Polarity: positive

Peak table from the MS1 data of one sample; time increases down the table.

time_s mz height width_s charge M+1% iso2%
136 128.951 4.4e1 6 - - -
136 351.095 3.1e1 3 - - -
137 186.948 1.7e1 6 - - -
138 539.120 4.3e1 5 - - -
138 303.136 2.2e1 3 - - -
138 206.044 1.7e1 3 - - -
139 109.025 1.7e1 4 - - -
139 140.044 1.8e1 7 - - -
140 189.119 6.6e1 4 - - -
140 145.928 1.6e1 8 - - -
141 283.119 4.7e1 4 - - -
142 179.045 3.5e1 3 - - -
142 162.023 1.6e1 3 - - -
142 374.107 6.1e1 4 - - -
143 271.067 4.8e1 5 - - -
143 111.021 1.5e1 6 - - -
144 128.949 3.9e1 27 - - -
144 141.958 4.0e1 5 - - -
146 305.115 5.5e1 3 - - -
146 113.959 3.6e1 10 - - -
146 375.182 1.4e1 3 - - -
147 169.045 2.5e1 3 - - -
147 138.051 2.5e1 4 - - -
147 187.057 1.7e1 4 - - -
148 141.955 4.3e1 4 - - -
148 554.700 1.4e1 4 - - -
151 180.080 1.9e1 4 - - -
153 149.056 7.7e1 3 - - -
153 103.051 4.8e1 3 - - -
154 188.033 2.8e1 2 - - -
154 171.028 1.4e1 6 - - -
155 137.057 4.5e1 3 - - -
155 745.354 3.9e1 5 - - -
155 398.139 3.7e1 3 - - -
156 434.154 5.3e1 6 - - -
156 344.082 3.1e1 3 - - -
156 141.957 3.5e1 7 - - -
156 369.094 1.6e1 2 - - -
157 206.037 2.9e1 3 - - -
157 504.224 2.3e1 4 - - -
